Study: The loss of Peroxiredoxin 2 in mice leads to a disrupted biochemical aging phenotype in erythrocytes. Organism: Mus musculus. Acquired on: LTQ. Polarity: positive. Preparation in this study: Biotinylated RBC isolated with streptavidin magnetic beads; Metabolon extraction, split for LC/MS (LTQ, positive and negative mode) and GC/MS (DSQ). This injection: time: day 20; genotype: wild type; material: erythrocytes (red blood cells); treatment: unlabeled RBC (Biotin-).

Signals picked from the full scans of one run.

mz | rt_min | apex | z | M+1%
347.2 | 4.47 | 4.1e4 | - | -
348.1 | 4.47 | 2.1e4 | - | -
353.3 | 4.47 | 1.6e4 | - | -
252.1 | 4.47 | 1.5e4 | - | -
369.2 | 4.47 | 1.4e4 | - | -
352.2 | 4.47 | 1.4e4 | - | -
113.2 | 4.47 | 1.1e4 | - | -
411.9 | 4.48 | 4.5e4 | - | -
148.3 | 4.48 | 3.2e4 | - | -
410.8 | 4.49 | 5.0e4 | - | -
192.1 | 4.49 | 3.2e4 | - | -
220.0 | 4.50 | 4.6e4 | - | -
470.2 | 4.50 | 3.3e4 | - | -
475.3 | 4.50 | 2.0e4 | - | -
452.8 | 4.50 | 1.3e4 | - | -
335.3 | 4.51 | 1.2e4 | - | -
351.2 | 4.51 | 1.1e4 | - | -
504.1 | 4.52 | 1.5e4 | 1 | 52
177.0 | 4.52 | 4.7e4 | - | -
296.2 | 4.52 | 2.1e4 | - | -
813.2 | 4.52 | 1.5e4 | 1 | 32
827.4 | 4.52 | 1.4e4 | - | -
469.2 | 4.52 | 1.2e4 | - | -
520.6 | 4.52 | 1.2e4 | 1 | 51
804.7 | 4.52 | 1.2e4 | - | -
349.2 | 4.52 | 1.1e4 | - | -
385.3 | 4.53 | 2.1e4 | - | -
519.2 | 4.53 | 1.5e4 | - | -
399.3 | 4.54 | 4.3e4 | - | -
290.2 | 4.54 | 2.6e4 | - | -
393.6 | 4.54 | 2.3e4 | - | -
289.2 | 4.54 | 2.0e4 | - | -
291.1 | 4.54 | 1.5e4 | - | -
384.3 | 4.54 | 1.3e4 | - | -
519.6 | 4.54 | 1.3e4 | - | -
377.2 | 4.54 | 1.3e4 | - | -
522.8 | 4.54 | 1.2e4 | - | -
442.2 | 4.54 | 1.2e4 | - | -
526.2 | 4.54 | 1.2e4 | - | -
476.4 | 4.54 | 1.1e4 | - | -
410.6 | 4.54 | 5.2e4 | - | -
236.1 | 4.54 | 3.7e4 | - | -
214.2 | 4.54 | 3.7e4 | - | -
413.0 | 4.54 | 2.2e4 | - | -
453.2 | 4.54 | 1.9e4 | - | -
596.2 | 4.54 | 1.2e4 | - | -
806.0 | 4.54 | 1.1e4 | - | -
127.2 | 4.55 | 7.4e4 | - | -
273.2 | 4.55 | 3.8e4 | - | -
433.3 | 4.55 | 3.3e4 | 1 | 32
827.8 | 4.55 | 3.2e4 | - | -
116.2 | 4.55 | 3.0e4 | - | -
447.3 | 4.55 | 2.8e4 | - | -
409.9 | 4.55 | 2.8e4 | - | -
140.2 | 4.55 | 2.6e4 | - | -
132.2 | 4.55 | 2.5e4 | - | -
495.5 | 4.55 | 2.4e4 | 1 | 44
274.1 | 4.55 | 2.2e4 | - | -
432.4 | 4.55 | 2.1e4 | - | -
375.3 | 4.55 | 2.1e4 | - | -
128.2 | 4.55 | 1.9e4 | - | -
434.4 | 4.55 | 1.9e4 | - | -
455.0 | 4.55 | 1.8e4 | - | -
292.1 | 4.55 | 1.7e4 | - | -
319.2 | 4.55 | 1.7e4 | - | -
445.3 | 4.55 | 1.6e4 | - | -
509.7 | 4.55 | 1.6e4 | 1 | 38
440.2 | 4.55 | 1.4e4 | - | -
523.9 | 4.55 | 1.3e4 | - | -
525.5 | 4.55 | 1.3e4 | - | -
823.7 | 4.55 | 1.3e4 | - | -
494.3 | 4.55 | 1.2e4 | - | -
531.2 | 4.55 | 1.2e4 | - | -
482.2 | 4.55 | 1.2e4 | - | -
840.4 | 4.55 | 1.1e4 | - | -
449.5 | 4.55 | 1.1e4 | - | -
415.4 | 4.55 | 1.1e4 | - | -
341.3 | 4.55 | 1.1e4 | - | -
112.2 | 4.55 | 1.1e4 | - | -
376.3 | 4.55 | 1.1e4 | - | -
712.5 | 4.55 | 1.0e4 | - | -
425.3 | 4.56 | 1.4e4 | - | -
233.1 | 4.56 | 3.5e4 | - | -
424.2 | 4.56 | 1.2e4 | - | -
410.2 | 4.57 | 3.0e4 | - | -
295.2 | 4.57 | 2.1e4 | - | -
552.2 | 4.57 | 2.0e4 | 1 | 23
550.9 | 4.57 | 1.9e4 | - | -
619.9 | 4.57 | 1.4e4 | - | -
728.7 | 4.57 | 1.2e4 | - | -
547.1 | 4.57 | 1.1e4 | - | -
542.7 | 4.57 | 1.1e4 | - | -
231.2 | 4.58 | 8.6e4 | - | -
210.1 | 4.58 | 7.8e4 | - | -
208.2 | 4.58 | 5.0e4 | - | -
359.3 | 4.58 | 4.2e4 | - | -
269.1 | 4.58 | 4.1e4 | - | -
454.1 | 4.58 | 3.6e4 | - | -
409.3 | 4.58 | 2.7e4 | - | -
254.1 | 4.58 | 2.1e4 | - | -
